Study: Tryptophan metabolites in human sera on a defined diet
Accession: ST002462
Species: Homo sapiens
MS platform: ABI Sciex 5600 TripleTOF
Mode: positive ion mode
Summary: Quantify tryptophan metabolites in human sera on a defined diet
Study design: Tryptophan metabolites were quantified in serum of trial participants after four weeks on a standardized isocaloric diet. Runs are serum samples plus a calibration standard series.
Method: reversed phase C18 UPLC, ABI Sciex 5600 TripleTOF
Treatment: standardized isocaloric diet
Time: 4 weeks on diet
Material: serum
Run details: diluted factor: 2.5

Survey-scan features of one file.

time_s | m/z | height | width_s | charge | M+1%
915 | 284.294 | 2.2e2 | 18 | - | -
915 | 311.218 | 1.1e2 | 23 | - | -
918 | 281.278 | 5.5e2 | 28 | - | -
918 | 227.224 | 3.9e2 | 7 | - | -
918 | 309.368 | 3.7e2 | 18 | - | -
918 | 229.166 | 3.2e2 | 14 | - | -
918 | 237.245 | 2.2e2 | 14 | - | -
918 | 251.227 | 1.9e2 | 18 | - | -
918 | 391.375 | 1.5e2 | 28 | - | -
918 | 425.365 | 1.2e2 | 37 | - | -
918 | 344.330 | 8.0e1 | 14 | - | -
918 | 438.870 | 7.0e1 | 18 | - | -
918 | 361.317 | 6.4e1 | 21 | - | -
918 | 175.150 | 5.8e1 | 16 | - | -
920 | 332.328 | 5.4e2 | 14 | - | -
920 | 447.396 | 4.4e2 | 30 | 1 | 33
920 | 438.342 | 3.6e2 | 14 | 2 | 36
920 | 431.436 | 3.5e2 | 28 | 1 | 39
920 | 487.394 | 2.9e2 | 37 | - | -
920 | 439.391 | 2.8e2 | 14 | - | -
920 | 421.380 | 1.6e2 | 16 | - | -
920 | 435.358 | 1.4e2 | 21 | - | -
920 | 323.289 | 1.4e2 | 16 | - | -
920 | 497.389 | 1.3e2 | 14 | - | -
920 | 313.305 | 1.1e2 | 14 | - | -
920 | 385.351 | 1.1e2 | 14 | - | -
922 | 491.431 | 3.3e2 | 9 | - | -
922 | 117.079 | 2.7e2 | 14 | - | -
922 | 383.359 | 2.4e2 | 18 | - | -
922 | 249.210 | 1.9e2 | 9 | - | -
922 | 401.344 | 1.6e2 | 18 | - | -
922 | 373.316 | 1.4e2 | 71 | - | -
922 | 241.277 | 6.7e1 | 16 | - | -
925 | 423.346 | 7.9e1 | 14 | - | -
925 | 372.146 | 7.2e1 | 18 | - | -
925 | 269.275 | 6.1e1 | 23 | - | -
925 | 270.310 | 5.6e1 | 16 | - | -
927 | 111.126 | 2.4e2 | 9 | - | -
932 | 277.244 | 3.0e2 | 9 | - | -
932 | 433.380 | 1.2e2 | 46 | - | -
932 | 490.036 | 1.1e2 | 23 | - | -
932 | 165.107 | 7.8e1 | 37 | - | -
932 | 381.323 | 5.0e1 | 18 | - | -
936 | 385.338 | 5.4e2 | 28 | - | -
936 | 421.304 | 3.8e2 | 9 | - | -
936 | 435.321 | 3.0e2 | 28 | - | -
936 | 54.035 | 1.2e2 | 14 | - | -
936 | 383.363 | 1.0e2 | 30 | - | -
936 | 413.830 | 9.6e1 | 18 | - | -
936 | 371.269 | 9.5e1 | 14 | - | -
936 | 188.072 | 9.5e1 | 34 | - | -
936 | 337.204 | 8.6e1 | 18 | - | -
936 | 84.051 | 4.5e1 | 18 | - | -
936 | 271.144 | 4.0e1 | 18 | - | -
938 | 468.440 | 3.7e2 | 9 | - | -
938 | 463.396 | 2.9e2 | 32 | - | -
938 | 424.413 | 2.3e2 | 9 | 1 | 44
938 | 379.362 | 1.2e2 | 18 | - | -
938 | 488.386 | 1.2e2 | 14 | - | -
938 | 267.149 | 6.4e1 | 21 | - | -
938 | 299.253 | 5.5e1 | 18 | - | -
941 | 331.299 | 5.1e2 | 12 | - | -
941 | 407.387 | 2.5e2 | 21 | - | -
941 | 191.197 | 1.6e2 | 18 | - | -
941 | 149.146 | 1.2e2 | 16 | - | -
941 | 69.998 | 8.4e1 | 159 | - | -
941 | 377.864 | 6.5e1 | 28 | - | -
941 | 97.072 | 6.4e1 | 32 | - | -
941 | 425.833 | 6.0e1 | 18 | - | -
943 | 199.189 | 5.7e2 | 12 | 1 | 21
943 | 213.207 | 5.3e2 | 12 | - | -
943 | 308.329 | 5.0e2 | 9 | - | -
943 | 185.171 | 4.7e2 | 12 | - | -
943 | 305.279 | 4.6e2 | 14 | - | -
943 | 248.271 | 4.6e2 | 9 | - | -
943 | 297.311 | 4.1e2 | 28 | - | -
943 | 383.327 | 4.0e2 | 16 | - | -
943 | 419.363 | 4.0e2 | 23 | - | -
943 | 227.224 | 3.9e2 | 12 | - | -
943 | 181.176 | 3.6e2 | 14 | - | -
943 | 384.370 | 3.5e2 | 21 | - | -
943 | 339.221 | 3.3e2 | 12 | - | -
943 | 371.142 | 3.3e2 | 12 | - | -
943 | 380.252 | 3.3e2 | 14 | - | -
943 | 157.137 | 3.3e2 | 12 | - | -
943 | 167.159 | 3.0e2 | 9 | - | -
943 | 171.155 | 3.0e2 | 14 | - | -
943 | 153.141 | 3.0e2 | 12 | - | -
943 | 257.202 | 2.8e2 | 16 | - | -
943 | 341.214 | 2.7e2 | 16 | - | -
943 | 298.314 | 2.6e2 | 12 | - | -
943 | 295.259 | 2.5e2 | 14 | - | -
943 | 221.175 | 2.4e2 | 9 | - | -
943 | 143.119 | 2.4e2 | 12 | - | -
943 | 177.181 | 2.4e2 | 9 | - | -
943 | 299.173 | 2.4e2 | 11 | - | -
943 | 163.164 | 2.3e2 | 16 | - | -
943 | 299.292 | 2.3e2 | 18 | - | -
943 | 261.175 | 2.2e2 | 25 | - | -
943 | 349.223 | 2.1e2 | 34 | - | -
943 | 356.837 | 2.1e2 | 23 | - | -
943 | 273.199 | 1.8e2 | 11 | - | -
943 | 364.852 | 1.8e2 | 25 | - | -
943 | 209.211 | 1.7e2 | 12 | - | -
943 | 113.141 | 1.7e2 | 23 | - | -
943 | 195.194 | 1.6e2 | 16 | - | -
943 | 239.263 | 1.6e2 | 18 | - | -
943 | 141.176 | 1.6e2 | 7 | - | -
943 | 496.395 | 1.6e2 | 39 | - | -
943 | 121.111 | 1.5e2 | 11 | - | -
943 | 151.161 | 1.4e2 | 16 | - | -
943 | 139.124 | 1.4e2 | 16 | - | -
943 | 129.101 | 1.4e2 | 14 | - | -
943 | 185.133 | 1.4e2 | 18 | - | -
943 | 127.159 | 1.4e2 | 11 | - | -
943 | 416.829 | 1.4e2 | 18 | - | -
943 | 353.339 | 1.3e2 | 80 | - | -
943 | 313.310 | 1.2e2 | 18 | - | -
943 | 490.370 | 1.1e2 | 25 | - | -
943 | 448.404 | 1.1e2 | 18 | - | -
943 | 178.175 | 1.1e2 | 18 | - | -
943 | 211.189 | 1.0e2 | 14 | - | -
943 | 125.142 | 1.0e2 | 11 | - | -
943 | 115.085 | 9.5e1 | 14 | - | -
943 | 275.192 | 7.7e1 | 21 | - | -
943 | 253.243 | 6.3e1 | 16 | - | -
943 | 97.109 | 5.8e1 | 14 | - | -
945 | 489.379 | 2.5e2 | 23 | 2 | 56
945 | 364.350 | 2.1e2 | 154 | - | -
945 | 223.193 | 2.1e2 | 9 | - | -
945 | 311.290 | 1.7e2 | 28 | - | -
945 | 137.145 | 7.3e1 | 53 | - | -
945 | 158.168 | 5.4e1 | 14 | - | -
948 | 393.131 | 5.8e2 | 12 | - | -
948 | 493.169 | 4.1e2 | 9 | - | -
948 | 376.360 | 4.0e2 | 11 | - | -
948 | 377.361 | 2.2e2 | 18 | - | -
948 | 451.421 | 2.0e2 | 14 | - | -
948 | 184.187 | 1.7e2 | 7 | - | -
948 | 367.332 | 1.6e2 | 21 | - | -
948 | 156.153 | 1.6e2 | 37 | - | -
948 | 405.379 | 1.5e2 | 14 | - | -
948 | 307.298 | 1.4e2 | 18 | - | -
948 | 475.357 | 1.3e2 | 21 | - | -
948 | 175.165 | 9.1e1 | 34 | - | -
948 | 364.257 | 8.2e1 | 30 | - | -
948 | 207.195 | 8.0e1 | 18 | - | -
948 | 205.215 | 7.0e1 | 25 | - | -
948 | 293.242 | 5.1e1 | 23 | - | -
950 | 297.274 | 2.5e2 | 18 | - | -
950 | 337.272 | 1.5e2 | 16 | - | -
950 | 367.375 | 1.2e2 | 25 | - | -
950 | 406.887 | 1.1e2 | 99 | - | -
950 | 351.292 | 1.1e2 | 14 | - | -
950 | 486.901 | 9.5e1 | 11 | - | -
950 | 199.114 | 8.2e1 | 64 | - | -
950 | 255.258 | 8.0e1 | 30 | - | -
952 | 427.357 | 1.7e2 | 21 | - | -
952 | 431.327 | 8.9e1 | 18 | - | -
952 | 363.354 | 8.8e1 | 16 | - | -
952 | 420.369 | 8.5e1 | 18 | - | -
952 | 355.147 | 4.8e1 | 21 | - | -
955 | 465.412 | 3.7e2 | 46 | - | -
955 | 342.316 | 2.2e2 | 28 | - | -
955 | 295.184 | 8.8e1 | 74 | - | -
955 | 169.102 | 5.6e1 | 23 | - | -
955 | 123.091 | 5.6e1 | 14 | - | -
957 | 488.367 | 3.5e2 | 14 | - | -
957 | 285.309 | 2.5e2 | 23 | - | -
957 | 467.426 | 1.8e2 | 16 | - | -
957 | 54.036 | 6.0e1 | 11 | - | -
959 | 399.268 | 3.4e2 | 12 | - | -
959 | 128.118 | 9.6e1 | 28 | - | -
961 | 224.224 | 2.2e2 | 25 | - | -
961 | 198.205 | 2.1e2 | 30 | - | -
961 | 493.438 | 1.5e2 | 14 | - | -
961 | 262.282 | 1.4e2 | 23 | - | -
961 | 403.399 | 1.1e2 | 14 | - | -
961 | 196.189 | 1.0e2 | 28 | - | -
961 | 267.296 | 9.7e1 | 18 | - | -
961 | 270.308 | 9.2e1 | 21 | - | -
961 | 416.411 | 8.6e1 | 21 | - | -
964 | 487.397 | 4.2e2 | 41 | 1 | 46
964 | 184.188 | 2.1e2 | 28 | - | -
964 | 159.624 | 1.8e2 | 34 | - | -
964 | 170.170 | 1.6e2 | 41 | - | -
964 | 210.206 | 1.4e2 | 30 | - | -
964 | 399.389 | 1.2e2 | 32 | - | -
964 | 351.325 | 8.9e1 | 21 | - | -
964 | 286.316 | 8.7e1 | 16 | - | -
964 | 392.383 | 8.3e1 | 21 | - | -
964 | 189.182 | 8.2e1 | 23 | - | -
964 | 425.367 | 8.1e1 | 16 | - | -
964 | 275.195 | 7.7e1 | 14 | - | -
964 | 467.867 | 6.8e1 | 18 | - | -
964 | 341.308 | 6.4e1 | 25 | - | -
966 | 429.421 | 5.8e2 | 74 | - | -
966 | 341.343 | 5.5e2 | 18 | - | -
966 | 359.356 | 4.8e2 | 14 | - | -
966 | 485.378 | 3.1e2 | 21 | - | -
